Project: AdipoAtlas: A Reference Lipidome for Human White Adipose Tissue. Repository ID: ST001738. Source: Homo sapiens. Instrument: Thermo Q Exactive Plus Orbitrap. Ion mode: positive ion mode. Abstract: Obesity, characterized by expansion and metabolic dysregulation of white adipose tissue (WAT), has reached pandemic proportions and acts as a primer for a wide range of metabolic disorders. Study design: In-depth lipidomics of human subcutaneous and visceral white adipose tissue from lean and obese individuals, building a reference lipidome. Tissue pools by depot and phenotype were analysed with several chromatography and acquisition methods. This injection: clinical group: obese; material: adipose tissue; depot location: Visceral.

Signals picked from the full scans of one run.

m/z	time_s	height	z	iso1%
543.982	366	6.0e6	-	-
748.990	366	5.0e6	1	27
789.991	366	3.3e6	2	78
433.020	366	2.8e6	-	-
830.993	366	3.1e6	-	-
636.976	366	2.9e6	-	-
1048.027	367	7.0e6	1	36
761.518	367	6.2e6	-	-
1130.031	367	3.5e6	2	80
500.992	367	2.8e6	1	21
336.986	367	2.5e6	-	-
351.002	367	4.6e8	-	-
433.005	367	4.6e8	1	11
515.008	367	3.6e8	1	14
597.011	367	2.0e8	1	16
270.002	367	8.6e7	-	-
268.991	367	9.1e6	-	-
638.012	367	8.5e6	2	43
966.024	367	8.3e6	1	31
353.005	367	8.1e6	1	8
802.520	367	8.0e6	-	-
843.521	367	6.8e6	-	-
884.523	367	6.4e6	-	-
925.524	367	6.4e6	2	177
679.515	367	5.5e6	1	13
189.000	367	5.3e6	-	-
186.991	367	4.3e6	-	-
761.017	368	9.9e7	1	21
843.020	368	8.2e7	1	21
925.023	368	4.8e7	1	23
1007.026	368	3.1e7	1	31
236.072	368	2.1e7	-	-
802.018	368	1.8e7	1	20
720.015	368	1.7e7	2	44
1089.029	368	1.6e7	1	27
884.021	368	1.4e7	1	23
269.008	368	4.1e6	-	-
1089.531	368	3.2e6	2	134
268.987	368	2.4e6	-	-
1171.032	369	8.1e6	1	35
1007.528	369	4.1e6	1	20
1048.529	369	4.1e6	-	-
679.014	369	1.5e8	1	18
253.066	369	3.4e6	-	-
350.990	369	3.0e6	-	-
584.984	370	7.9e6	2	35
707.988	370	4.6e6	1	24
595.974	370	4.1e6	-	-
508.991	370	3.1e6	-	-
269.006	370	8.6e6	-	-
966.526	370	5.2e6	-	-
187.000	370	3.8e6	-	-
433.021	370	2.6e6	-	-
351.014	370	2.5e6	-	-
896.575	371	3.6e6	1	47
254.983	371	5.0e6	-	-
871.994	371	2.5e6	1	27
814.572	372	5.6e6	1	54
268.991	372	6.7e6	-	-
186.991	372	2.8e6	-	-
318.075	373	4.6e6	1	17
856.582	373	4.0e6	1	59
788.556	375	2.5e7	1	45
766.574	375	1.4e7	1	45
870.559	375	9.0e6	1	49
952.563	375	3.1e6	1	45
996.589	376	2.9e6	-	-
914.586	378	1.1e7	1	50
832.583	378	3.5e7	1	49
810.601	378	3.2e7	1	47
830.567	378	1.7e7	1	63
828.551	378	1.3e7	1	49
912.570	378	5.5e6	1	57
910.554	378	4.4e6	1	37
818.567	380	3.6e6	2	61
886.554	380	1.3e7	1	49
968.557	380	2.5e6	1	54
804.551	382	6.7e7	1	48
790.572	382	8.3e6	1	53
805.053	382	4.0e6	-	-
180.978	382	3.8e6	-	-
158.027	382	2.8e6	-	-
782.569	383	1.0e8	1	50
768.590	383	1.5e7	1	45
794.606	383	9.1e6	1	51
770.607	383	7.6e6	1	53
792.589	383	5.9e6	1	58
834.599	383	5.9e6	1	54
802.535	383	5.6e6	1	60
816.588	383	5.1e6	1	53
216.086	383	2.5e6	-	-
200.997	383	2.5e6	-	-
158.027	384	3.6e6	-	-
157.975	385	4.5e6	-	-
216.085	385	3.0e6	-	-
198.185	385	5.1e6	-	-
764.556	386	2.0e7	1	45
744.591	386	1.8e7	1	48
812.617	386	1.0e7	1	51
890.586	386	3.6e6	1	53
742.574	386	4.6e7	1	46
808.583	388	4.2e7	1	50
785.588	388	3.8e7	-	-
806.567	388	2.5e7	1	58
198.185	388	4.9e6	-	-
824.556	388	3.5e6	1	52
809.083	388	2.4e6	1	46
214.090	389	6.5e7	-	-
200.997	389	3.2e6	-	-
786.600	389	1.3e8	1	48
784.585	389	7.6e7	-	-
158.027	390	3.8e6	-	-
788.617	391	3.7e7	1	51
199.001	391	8.4e6	-	-
186.995	391	4.0e6	-	-
716.559	392	6.0e6	1	39
772.585	392	4.6e6	1	43
157.975	392	4.6e6	-	-
774.602	392	3.3e6	-	-
158.027	393	2.8e6	-	-
770.568	393	2.5e6	2	74
760.584	394	3.0e8	1	42
780.551	394	4.5e7	1	52
718.575	394	9.3e6	1	45
199.001	394	7.5e6	-	-
798.541	394	2.9e6	1	57
796.525	394	2.8e6	1	43
758.569	394	2.7e8	1	47
770.606	394	7.2e6	1	57
753.613	398	1.1e8	1	44
775.594	398	1.4e7	1	44
746.570	398	8.1e6	1	41
752.607	398	7.9e6	-	-
772.622	398	4.5e6	1	49
732.554	398	1.3e8	1	45
744.590	398	1.9e7	1	42
746.606	398	1.8e7	1	45
754.536	398	1.7e7	1	44
730.538	398	1.1e7	1	46
763.604	398	4.3e6	1	33
748.586	398	4.1e6	1	48
744.554	398	3.7e6	1	45
766.572	398	2.4e6	1	48
756.553	400	2.1e7	1	48
734.569	400	1.4e8	1	44
181.028	400	2.4e6	-	-
720.554	401	8.6e6	1	44
704.522	402	4.1e6	1	48
706.538	402	3.1e7	1	43
720.590	403	9.9e6	1	47
728.520	403	4.5e6	1	43
159.970	403	2.4e6	-	-
198.185	404	6.2e6	-	-
253.128	406	6.1e6	1	12
270.155	406	5.9e6	1	11
275.110	406	7.3e6	1	11
186.996	407	2.9e6	-	-
297.092	407	2.5e6	1	10
199.001	407	1.1e7	1	7
159.970	408	2.4e6	-	-
200.997	412	4.2e6	-	-
180.979	413	2.9e6	-	-
214.090	413	7.0e7	1	11
157.975	413	6.1e6	1	4
158.027	413	4.0e6	-	-
158.013	413	3.3e6	1	5
214.090	420	7.1e7	-	-
158.013	420	3.3e6	-	-
158.027	430	4.5e6	-	-
181.029	431	5.3e6	1	7
319.137	433	5.3e6	1	12
314.181	433	1.4e7	1	13
297.155	433	3.6e6	1	14
158.013	436	2.6e6	-	-
216.086	440	3.5e6	-	-
214.090	440	7.9e7	-	-
158.027	440	4.3e6	-	-
198.185	443	6.5e6	-	-
833.650	449	2.7e6	1	54
835.666	451	4.3e6	1	52
811.669	452	2.0e7	1	54
198.185	454	6.4e6	1	14
813.684	455	5.0e7	1	51
799.669	456	7.8e6	1	51
706.594	456	6.5e6	-	-
198.185	456	6.3e6	-	-
157.975	456	3.9e6	-	-
785.653	458	2.3e7	1	52
705.590	458	1.5e7	-	-
801.685	458	7.3e6	1	51
816.704	458	5.6e6	1	30
809.652	458	2.6e6	1	55
773.653	461	4.3e6	1	46
157.975	461	3.8e6	-	-
738.647	461	3.3e7	1	46
787.669	461	2.8e7	1	50
759.637	461	2.6e7	1	47
815.699	461	1.1e7	-	-
757.622	461	1.0e7	1	49
198.185	463	6.8e6	-	-
731.606	464	4.6e7	1	44
729.590	464	1.7e7	1	47
745.622	464	3.2e6	1	42
753.588	464	3.2e6	1	43
158.027	465	4.4e6	-	-
157.975	465	4.3e6	-	-
216.085	465	3.7e6	1	12
157.975	467	4.1e6	-	-
717.590	467	5.4e6	1	42
726.560	469	4.1e6	-	-
157.975	469	3.3e6	-	-
703.575	470	2.4e8	1	44
701.559	470	3.2e7	1	42
725.557	470	1.0e7	-	-
358.207	470	6.8e6	1	16
371.265	470	3.5e6	2	40
184.073	471	4.6e6	1	6
689.559	473	1.5e7	1	43
214.090	475	8.3e7	-	-
675.544	475	3.0e7	1	41
426.358	475	4.9e6	1	28
158.027	475	4.7e6	-	-
216.086	475	3.8e6	-	-
164.128	476	3.0e6	1	9
697.526	476	2.4e6	-	-
181.029	477	5.3e6	-	-
647.513	480	5.2e7	1	38
669.494	480	6.4e6	1	37
403.361	482	1.4e7	1	24
400.342	482	5.6e6	1	24
158.027	482	4.5e6	-	-
524.372	486	5.1e6	1	29
480.345	488	6.6e6	1	26
529.400	488	2.0e7	1	30
522.356	488	4.4e6	1	29
551.382	488	2.8e6	1	29
381.367	491	9.7e6	1	21
158.027	492	4.0e6	-	-
520.340	493	3.8e6	1	31
496.340	495	1.3e7	1	27
544.340	498	7.0e6	1	31
157.975	498	4.7e6	-	-
546.354	498	4.0e6	1	27
524.372	499	2.4e7	1	29
551.382	500	1.2e7	-	-
528.394	500	7.0e6	-	-
529.400	501	1.1e8	1	28
522.356	501	2.3e7	1	28
552.385	501	3.2e6	1	16
402.234	502	6.1e6	1	16
216.086	503	3.6e6	-	-
158.027	503	4.7e6	1	7
520.340	505	2.1e7	1	28
542.322	506	3.0e6	1	27
496.340	507	7.2e7	1	26
518.322	507	9.9e6	1	27
216.086	508	3.3e6	-	-
199.001	510	7.9e6	-	-
200.997	510	3.1e6	-	-
606.370	511	2.4e6	2	59
494.324	511	5.4e6	1	26
482.324	512	3.6e6	1	24
157.975	514	4.5e6	-	-
158.027	514	4.1e6	-	-
214.090	523	7.3e7	-	-
214.090	530	8.0e7	-	-
446.260	530	3.6e6	1	19
158.027	532	4.6e6	-	-
200.997	538	3.0e6	-	-
291.236	539	7.1e6	1	15
214.090	544	8.0e7	-	-
158.027	551	4.6e6	1	7
158.027	554	4.6e6	-	-
490.286	556	2.4e6	1	22
157.975	565	4.4e6	-	-
214.090	570	8.3e7	-	-
158.027	570	4.8e6	-	-
200.997	577	2.9e6	-	-
235.238	587	1.5e7	1	13
214.090	594	8.1e7	-	-
216.086	595	3.9e6	-	-
200.997	597	3.0e6	-	-
214.090	597	8.0e7	-	-
200.997	599	3.0e6	-	-
214.090	602	8.3e7	-	-
214.090	608	8.4e7	-	-
158.027	608	4.8e6	-	-
158.027	613	4.7e6	-	-
200.997	616	2.8e6	-	-
214.090	622	8.5e7	-	-
216.086	622	3.9e6	-	-
200.997	623	2.9e6	-	-
214.090	634	8.2e7	-	-
158.027	637	5.2e6	-	-
216.086	637	4.1e6	-	-
199.001	640	7.8e6	-	-
181.029	640	5.8e6	-	-
165.051	640	2.4e6	-	-
200.997	640	3.0e6	-	-
214.090	642	9.3e7	-	-
200.997	648	2.9e6	-	-
158.027	649	4.9e6	-	-
214.090	650	8.6e7	-	-
157.975	650	4.4e6	-	-
231.116	650	4.1e6	-	-
216.086	650	3.8e6	-	-
214.090	653	8.3e7	-	-
181.029	655	5.0e6	-	-
200.997	655	2.9e6	-	-
200.997	664	2.9e6	-	-
214.090	665	8.4e7	-	-
158.027	665	4.7e6	-	-
204.123	667	5.2e6	1	10
214.090	668	8.3e7	-	-
214.090	671	7.5e7	-	-
157.975	673	4.4e6	-	-
216.086	677	3.9e6	-	-
211.013	681	2.4e6	-	-
165.051	682	2.5e6	-	-
214.090	683	7.7e7	-	-
199.001	685	7.6e6	-	-
181.029	685	5.4e6	1	7
200.997	685	3.1e6	-	-
211.013	686	2.4e6	-	-
214.090	686	8.2e7	-	-
157.975	688	4.3e6	-	-
214.090	689	8.2e7	-	-
158.027	689	4.7e6	-	-
211.013	689	2.5e6	-	-
211.013	692	2.5e6	-	-
214.090	694	8.1e7	-	-
214.090	699	7.9e7	-	-
158.027	704	4.7e6	1	6
157.975	708	7.3e6	-	-
181.029	709	3.2e6	-	-
158.013	709	4.7e6	1	4
211.013	709	3.7e6	1	5
199.001	711	1.5e7	-	-
159.970	711	3.3e6	-	-
216.086	718	3.6e6	-	-
163.098	719	2.4e6	-	-
157.975	724	7.8e6	-	-
159.970	724	3.1e6	-	-
157.975	728	7.4e6	-	-
165.114	729	3.0e6	-	-
159.970	731	2.9e6	-	-
165.114	732	2.6e6	-	-
158.027	735	4.3e6	-	-
159.970	740	3.0e6	-	-
157.975	741	7.5e6	-	-
163.098	741	4.4e6	-	-
153.114	745	4.7e6	-	-
165.114	745	3.6e6	1	10
159.970	750	2.9e6	-	-
163.098	757	3.3e6	-	-
159.970	759	2.7e6	-	-
157.975	761	7.4e6	-	-
157.975	769	7.3e6	-	-
153.114	772	4.4e6	-	-
157.975	773	7.4e6	-	-
151.098	773	4.8e6	1	8
165.114	773	3.3e6	-	-
163.098	781	3.9e6	1	10
157.975	782	7.3e6	-	-
157.975	791	7.5e6	-	-
159.970	793	2.9e6	-	-
157.975	798	7.5e6	-	-
159.970	803	3.0e6	-	-
163.098	812	3.9e6	-	-
157.975	821	8.6e6	-	-
163.098	823	3.4e6	-	-
157.975	824	9.8e6	-	-
158.027	826	4.6e6	-	-
157.975	830	1.3e7	-	-
158.027	830	4.8e6	-	-
163.098	833	3.0e6	-	-
165.114	833	2.8e6	-	-
158.027	836	4.6e6	-	-
158.013	836	4.1e6	-	-
157.975	837	1.6e7	-	-
216.086	837	3.4e6	-	-
163.098	841	3.6e6	-	-
157.975	843	1.7e7	-	-
181.029	846	2.6e6	-	-
157.975	850	2.0e7	-	-
157.975	852	2.1e7	-	-
159.970	853	8.1e6	-	-
158.013	853	4.6e6	-	-
158.027	854	4.3e6	-	-
216.086	854	3.1e6	-	-
163.098	856	3.0e6	-	-
181.029	857	3.0e6	-	-
216.086	860	3.0e6	-	-
181.029	862	3.2e6	-	-
157.975	864	2.1e7	-	-
159.970	864	8.2e6	-	-
199.999	868	3.3e6	-	-
157.975	871	2.1e7	1	5
158.027	871	4.1e6	-	-
163.098	873	2.8e6	-	-
157.975	876	2.3e7	-	-
216.086	877	3.5e6	-	-
163.098	882	2.4e6	-	-
159.970	884	8.4e6	-	-
157.975	885	2.2e7	-	-
158.027	885	4.5e6	-	-
163.098	889	2.6e6	-	-
216.086	889	2.9e6	-	-
157.975	892	2.2e7	-	-
159.970	892	8.4e6	-	-
158.027	894	3.8e6	-	-
216.086	894	3.2e6	-	-
158.027	900	4.8e6	-	-
